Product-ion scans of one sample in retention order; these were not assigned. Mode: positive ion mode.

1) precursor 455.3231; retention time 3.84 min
+ below 10%: 277.210 240.110 203.130 281.100 340.119 230.091 311.124 446.241 453.368 | ++ 10-40%: 161.120 205.141 317.704 350.158 321.125 447.714 226.079 | +++ above 40% of base peak: 193.050 237.075

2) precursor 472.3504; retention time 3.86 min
++ 10-40%: 133.088 247.096 250.172 87.080 470.319 237.073 281.097 161.097 464.801 129.089 103.075 455.321 194.055 147.093 101.095 | +++ above 40% of base peak: 193.050 455.352 472.345

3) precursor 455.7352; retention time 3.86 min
++ 10-40%: 447.220 103.077 263.178 129.092 194.051 422.245 224.080 187.074 296.239 384.152 | +++ above 40% of base peak: 237.075 193.046 147.101 177.113 133.084 219.159 161.116 205.141

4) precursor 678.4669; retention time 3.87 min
++ 10-40%: 133.086 676.449 131.121 117.093 87.081 508.348 513.331 565.201 164.918 205.014 103.038 269.077 117.058 132.984 367.103 663.457 557.109 | +++ above 40% of base peak: 678.469

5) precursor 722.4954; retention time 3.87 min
++ 10-40%: 133.084 705.458 191.123 720.503 145.091 207.101 110.067 304.125 644.395 277.165 279.173 305.143 647.442 326.219 553.028 306.113 228.121 | +++ above 40% of base peak: 722.489

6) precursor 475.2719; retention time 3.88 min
++ 10-40%: 237.077 133.088 472.347 265.770 251.061 472.282 456.324 469.229 133.074 387.146 259.144 281.096 347.683 188.110 238.076 379.156 466.750 | +++ above 40% of base peak: 193.049

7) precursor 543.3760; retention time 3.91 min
++ 10-40%: 103.073 277.155 519.273 233.170 528.362 103.035 541.373 295.219 | +++ above 40% of base peak: 249.169 543.369 307.208 89.058 409.284 235.134 284.033 532.292 101.061 509.994

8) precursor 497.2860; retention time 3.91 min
++ 10-40%: 133.080 177.111 149.021 292.156 193.077 291.159 185.077 457.753 102.060 491.232 87.044 218.096 140.067 210.117 219.157 300.814 | +++ above 40% of base peak: 193.048 237.076

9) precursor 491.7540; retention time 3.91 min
++ 10-40%: 232.203 149.057 381.199 127.146 281.113 | +++ above 40% of base peak: 193.048 237.075 220.098 89.055 210.115 281.098 166.086 233.040 393.286 473.248 228.110 282.107 289.138

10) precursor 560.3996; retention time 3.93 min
+ below 10%: 203.131 131.086 89.057 102.065 379.039 557.268 429.238 450.295 | ++ 10-40%: 543.373 191.125 543.415 544.387 263.184 249.170 133.082 247.178 147.099 | +++ above 40% of base peak: 560.405

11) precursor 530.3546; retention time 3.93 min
++ 10-40%: 87.045 513.320 166.087 237.078 521.748 233.136 144.087 281.170 369.161 455.276 484.260 315.154 117.067 412.129 218.095 429.110 263.145 | +++ above 40% of base peak: 530.355

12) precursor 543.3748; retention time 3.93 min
++ 10-40%: 193.060 481.166 103.084 216.127 333.177 89.059 335.097 205.158 129.094 412.179 331.194 383.251 | +++ above 40% of base peak: 147.103 502.799 497.285 233.143 519.004 123.008

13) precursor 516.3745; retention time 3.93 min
++ 10-40%: 133.085 516.368 513.254 499.358 237.075 177.110 281.103 514.351 154.063 231.125 514.320 228.120 451.295 90.062 284.152 455.081 395.114 | +++ above 40% of base peak: 193.049

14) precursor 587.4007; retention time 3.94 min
+++ above 40% of base peak: 219.157 147.105 351.241 103.075 263.181 191.125 161.119 89.060 205.141 177.115 228.122 582.358 356.224 337.218 103.042 148.113 569.285 585.301

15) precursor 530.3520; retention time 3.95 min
++ 10-40%: 177.111 371.181 237.171 502.250 228.116 510.816 174.072 229.119 265.166 101.063 203.140 222.135 | +++ above 40% of base peak: 530.349 193.050 133.087 237.078 513.330 87.041

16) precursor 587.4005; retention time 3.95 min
++ 10-40%: 338.215 147.128 89.056 267.173 426.215 173.962 457.867 161.122 137.094 303.110 | +++ above 40% of base peak: 147.102 587.401 205.141 249.169 133.084 191.128 454.304 101.058

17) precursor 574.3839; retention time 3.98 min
+++ above 40% of base peak: 101.058 228.123 87.043 371.182 247.116 233.138 117.060 341.178 205.073 317.116 277.162 381.010 441.262 559.349 183.117 277.099 221.139 313.199

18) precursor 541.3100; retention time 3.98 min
++ 10-40%: 336.144 89.057 191.126 145.087 269.147 155.074 505.312 394.181 325.136 337.183 351.175 147.103 218.068 235.151 532.790 238.114 526.276 | +++ above 40% of base peak: 193.050

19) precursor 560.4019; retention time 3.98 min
++ 10-40%: 177.120 117.095 545.196 281.095 113.060 191.132 277.119 238.124 298.162 373.164 | +++ above 40% of base peak: 193.051 87.043 237.076 558.390 554.805 543.368 133.085 259.091

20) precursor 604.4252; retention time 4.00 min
++ 10-40%: 277.095 602.328 95.084 346.099 588.411 587.395 191.125 357.078 178.173 157.085 380.242 134.084 250.188 569.309 145.084 343.203 | +++ above 40% of base peak: 604.429 602.414

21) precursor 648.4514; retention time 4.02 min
++ 10-40%: 177.113 133.086 631.420 645.311 221.146 103.074 206.144 315.113 147.103 237.129 516.176 87.043 284.175 192.139 392.136 521.016 632.427 | +++ above 40% of base peak: 648.455

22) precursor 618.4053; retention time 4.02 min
++ 10-40%: 193.046 103.037 383.271 556.316 598.787 101.071 466.287 378.223 237.071 558.019 612.840 562.328 311.227 87.039 576.827 242.976 219.093 | +++ above 40% of base peak: 618.401

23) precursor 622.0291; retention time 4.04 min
+ below 10%: 325.122 237.078 540.010 605.326 149.021 565.360 340.210 541.335 391.970 204.125 244.101 177.150 161.122 566.355 272.109 393.963 | ++ 10-40%: 193.050 | +++ above 40% of base peak: 622.031

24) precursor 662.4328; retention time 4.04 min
++ 10-40%: 147.064 645.410 644.998 349.721 487.075 505.141 556.808 145.092 285.188 265.168 462.248 475.207 585.634 469.073 485.308 618.012 171.098 | +++ above 40% of base peak: 662.438

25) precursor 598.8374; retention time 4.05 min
++ 10-40%: 89.061 308.201 265.200 157.119 307.147 414.229 237.066 579.338 204.127 579.365 416.158 121.067 194.060 339.721 | +++ above 40% of base peak: 193.047 281.097 282.098 596.362

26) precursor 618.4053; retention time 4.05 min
++ 10-40%: 573.263 237.076 601.358 316.944 238.078 602.352 221.937 | +++ above 40% of base peak: 618.400 193.050 325.124 278.192 587.798 267.950 616.813 133.090 89.060 199.121 163.096

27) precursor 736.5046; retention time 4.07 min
++ 10-40%: 89.059 147.099 327.040 486.111 366.702 133.102 103.039 235.162 384.134 641.130 383.979 361.150 130.099 734.490 308.038 570.604 605.012 | +++ above 40% of base peak: 736.501

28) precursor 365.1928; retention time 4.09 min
++ 10-40%: 255.129 301.186 363.173 283.164 302.190 347.181 331.194 349.219 246.098 347.132 320.250 153.090 213.097 292.130 181.088 347.251 | +++ above 40% of base peak: 365.189 259.137

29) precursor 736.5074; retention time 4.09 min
++ 10-40%: 177.109 103.076 417.053 195.121 147.068 666.002 144.059 369.237 256.095 719.494 719.373 175.092 376.162 257.079 321.192 169.097 | +++ above 40% of base peak: 736.502 734.489

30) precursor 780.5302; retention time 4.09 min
++ 10-40%: 186.119 419.892 241.080 443.249 694.001 272.869 211.105 777.758 573.265 165.113 694.994 249.160 583.288 723.220 704.400 297.938 449.974 | +++ above 40% of base peak: 780.527

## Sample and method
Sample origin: Homo sapiens
Acquired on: maXis
Preparation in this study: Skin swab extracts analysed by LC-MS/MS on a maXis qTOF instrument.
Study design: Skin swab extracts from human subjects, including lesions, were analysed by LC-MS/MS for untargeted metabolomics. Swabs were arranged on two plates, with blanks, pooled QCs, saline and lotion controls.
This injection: material: skin swab extract
Project: skin swabs
Tags: skin swabs, lesions
